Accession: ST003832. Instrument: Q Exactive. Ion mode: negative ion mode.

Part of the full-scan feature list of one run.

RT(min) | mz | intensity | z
10.29 | 606.076 | 9.2e6 | 1
10.31 | 408.048 | 2.4e6 | -
10.32 | 147.030 | 3.2e7 | 1
10.32 | 409.044 | 9.6e6 | 1
10.32 | 427.055 | 9.2e6 | 1
10.32 | 117.019 | 5.6e6 | 1
10.32 | 383.048 | 4.0e6 | 1
10.32 | 391.033 | 3.2e6 | 1
10.32 | 85.030 | 1.6e6 | -
10.32 | 390.037 | 8.2e5 | -
10.32 | 71.014 | 6.9e5 | -
10.34 | 426.058 | 2.2e6 | -
10.34 | 191.020 | 4.4e7 | 1
10.34 | 129.020 | 2.2e7 | 1
10.34 | 209.031 | 1.8e7 | 1
10.34 | 99.009 | 3.1e6 | 1
10.34 | 165.041 | 2.9e6 | -
10.34 | 101.025 | 2.5e6 | -
10.37 | 87.009 | 8.0e6 | 1
10.39 | 401.058 | 7.6e6 | 1
10.39 | 419.069 | 6.6e6 | 1
10.39 | 75.009 | 8.3e5 | -
10.44 | 175.025 | 3.6e7 | -
10.48 | 425.039 | 1.4e6 | 1
10.48 | 441.070 | 7.0e5 | 1
10.49 | 135.030 | 6.4e6 | -
10.51 | 175.025 | 4.5e7 | -
10.53 | 407.028 | 9.8e5 | -
10.56 | 163.025 | 3.1e6 | 1
10.59 | 101.025 | 2.1e6 | -
10.61 | 75.009 | 2.1e6 | -
10.61 | 105.019 | 1.1e6 | -
10.66 | 185.010 | 7.8e5 | -
10.69 | 175.025 | 3.8e7 | -
10.69 | 135.030 | 6.8e6 | -
10.71 | 101.025 | 2.0e6 | -
10.71 | 111.009 | 1.7e6 | -
10.74 | 94.981 | 3.3e6 | -
10.74 | 161.046 | 8.5e5 | 1
10.76 | 133.014 | 3.4e7 | 1
10.76 | 179.056 | 1.7e7 | 1
10.76 | 128.036 | 8.3e5 | -
10.79 | 361.023 | 2.5e6 | 1
10.79 | 317.033 | 2.5e6 | 1
10.79 | 309.047 | 7.4e5 | 1
10.81 | 395.029 | 1.0e6 | -
10.81 | 333.028 | 7.0e5 | 1
10.81 | 377.018 | 1.0e6 | 1
10.84 | 101.025 | 1.6e6 | -
10.87 | 133.014 | 5.4e7 | 1
10.87 | 105.019 | 6.5e6 | 1
10.87 | 115.004 | 4.5e6 | 1
10.87 | 319.012 | 2.9e6 | 1
10.87 | 177.004 | 1.8e6 | 1
10.87 | 275.022 | 1.7e6 | 1
10.87 | 111.009 | 1.6e6 | -
10.87 | 363.002 | 1.3e6 | 1
10.87 | 145.015 | 9.9e5 | -
10.87 | 128.036 | 9.0e5 | -
10.89 | 96.970 | 1.7e6 | -
10.92 | 380.065 | 1.4e6 | 1
10.92 | 99.009 | 1.0e6 | -
10.97 | 425.039 | 1.0e6 | -
10.99 | 393.013 | 3.2e6 | 1
10.99 | 349.023 | 2.0e6 | 1
10.99 | 392.017 | 7.5e5 | -
10.99 | 101.025 | 1.5e6 | -
10.99 | 96.970 | 1.4e6 | -
11.02 | 527.958 | 5.4e6 | -
11.06 | 263.476 | 3.8e6 | 2
11.06 | 426.022 | 1.3e6 | -
11.09 | 505.989 | 2.1e7 | 1
11.09 | 528.960 | 1.2e6 | -
11.09 | 529.956 | 7.2e5 | 1
11.09 | 135.030 | 3.0e8 | 1
11.09 | 456.994 | 3.8e6 | 1
11.12 | 735.984 | 2.3e6 | 1
11.12 | 117.019 | 2.1e6 | -
11.12 | 507.994 | 8.0e5 | -
11.14 | 423.023 | 1.6e8 | 1
11.14 | 207.015 | 1.0e8 | 1
11.14 | 422.027 | 3.8e7 | -
11.14 | 415.038 | 5.6e6 | 1
11.14 | 438.983 | 2.2e6 | 1
11.14 | 135.071 | 2.0e6 | -
11.14 | 135.022 | 7.8e5 | -
11.16 | 647.008 | 1.9e6 | 1
11.16 | 534.970 | 9.7e5 | 1
11.19 | 89.025 | 1.7e6 | -
11.19 | 207.007 | 1.2e6 | -
11.19 | 423.000 | 1.1e6 | -
11.19 | 207.005 | 7.4e5 | -
11.21 | 565.050 | 4.2e6 | 1
11.21 | 135.030 | 3.2e8 | 1
11.24 | 379.033 | 3.2e6 | -
11.24 | 117.019 | 2.0e6 | -
11.24 | 332.063 | 1.1e6 | 1
11.24 | 407.028 | 9.8e5 | 1
11.24 | 378.037 | 8.6e5 | -
11.29 | 135.025 | 1.9e6 | -
11.29 | 363.038 | 1.7e6 | -
11.29 | 135.072 | 1.4e6 | -
11.34 | 135.071 | 1.2e6 | -
11.41 | 132.031 | 1.5e6 | 1
11.41 | 175.036 | 1.3e6 | 1
11.44 | 94.981 | 2.4e6 | -
11.44 | 135.025 | 1.2e6 | -
11.46 | 437.019 | 1.5e6 | 1
11.51 | 135.036 | 8.7e5 | -
11.54 | 136.033 | 5.3e6 | -
11.54 | 303.084 | 1.2e6 | 1
11.56 | 99.009 | 9.4e5 | -
11.58 | 351.039 | 1.2e6 | -
11.58 | 335.007 | 1.2e6 | 1
11.64 | 118.999 | 2.1e6 | 1
11.71 | 117.019 | 9.7e5 | -
11.76 | 94.981 | 2.7e6 | -
11.76 | 89.025 | 1.1e6 | 1
11.76 | 338.067 | 9.2e5 | 1
11.81 | 175.025 | 5.1e6 | -
11.81 | 165.041 | 4.6e6 | -
11.83 | 425.039 | 2.2e6 | 1
11.84 | 88.988 | 2.7e6 | -
11.87 | 101.025 | 8.6e5 | -
11.89 | 88.988 | 1.3e7 | -
11.89 | 209.031 | 4.1e6 | -
11.92 | 313.005 | 9.2e5 | 1
11.94 | 349.042 | 2.3e6 | -
11.94 | 89.025 | 8.2e5 | -
11.96 | 611.149 | 1.3e7 | 1
11.96 | 617.156 | 1.0e6 | 1
11.97 | 305.069 | 3.5e6 | 2
11.99 | 88.988 | 2.7e7 | 1
12.02 | 175.025 | 8.3e6 | -
12.02 | 220.940 | 5.1e6 | 1
12.02 | 210.973 | 1.1e6 | -
12.02 | 148.955 | 1.0e6 | -
12.02 | 298.918 | 9.4e5 | -
12.02 | 304.997 | 8.0e5 | -
12.02 | 307.012 | 6.9e5 | -
12.09 | 117.019 | 7.5e5 | -
12.16 | 482.962 | 6.7e6 | 1
12.16 | 504.930 | 1.5e6 | 1
12.16 | 251.962 | 9.4e5 | 2
12.17 | 88.988 | 1.3e7 | -
12.17 | 101.025 | 8.7e5 | -
12.17 | 117.020 | 8.4e5 | -
12.17 | 99.009 | 8.4e5 | 1
12.19 | 409.044 | 2.0e6 | 1
12.22 | 272.042 | 2.0e6 | 1
12.22 | 391.033 | 1.3e6 | 1
12.22 | 96.960 | 1.1e6 | -
12.32 | 117.019 | 7.3e5 | -
12.35 | 173.010 | 1.8e6 | -
12.37 | 338.990 | 9.0e5 | 1
12.38 | 191.020 | 3.5e7 | 1
12.38 | 111.009 | 2.6e6 | -
12.45 | 251.470 | 7.6e5 | -
12.48 | 99.009 | 7.6e5 | -
12.50 | 481.978 | 2.5e6 | -
12.53 | 175.025 | 6.1e6 | -
12.55 | 94.981 | 2.2e6 | -
12.63 | 175.025 | 9.2e6 | -
12.63 | 135.030 | 2.3e6 | -
12.63 | 247.010 | 9.0e5 | 1
12.63 | 381.049 | 7.2e5 | 1
12.71 | 135.030 | 2.0e6 | -
12.71 | 390.069 | 1.0e6 | 1
12.79 | 173.010 | 4.4e6 | 1
12.79 | 129.020 | 3.9e6 | 1
12.81 | 101.025 | 7.8e5 | -
12.97 | 175.025 | 4.8e6 | -
12.97 | 135.030 | 1.9e6 | -
13.12 | 116.983 | 2.6e6 | 1
13.17 | 521.984 | 6.8e5 | 1
13.23 | 361.042 | 8.9e5 | 1
13.28 | 349.042 | 7.7e5 | -
13.33 | 173.010 | 8.9e5 | -
13.36 | 135.030 | 1.5e6 | -
13.41 | 189.005 | 4.6e6 | 1
13.51 | 175.025 | 3.9e6 | -
13.77 | 127.004 | 2.1e6 | 1
13.87 | 117.020 | 7.4e5 | -
13.92 | 320.063 | 1.8e7 | 1
13.92 | 302.053 | 6.4e6 | 1
13.92 | 135.030 | 1.5e6 | -
13.92 | 342.045 | 9.2e5 | -
13.92 | 111.009 | 7.3e5 | -
13.94 | 240.052 | 8.0e5 | 1
14.00 | 173.010 | 1.2e6 | -
14.10 | 173.105 | 3.4e6 | 1
14.10 | 94.981 | 2.2e6 | -
14.10 | 135.030 | 1.5e6 | -
14.13 | 183.113 | 1.2e6 | -
14.20 | 175.025 | 3.4e6 | -
14.23 | 172.958 | 7.4e5 | -
14.54 | 173.010 | 1.5e6 | -
14.64 | 175.025 | 2.5e6 | -
14.64 | 173.010 | 1.2e6 | -
14.80 | 175.025 | 2.3e6 | -
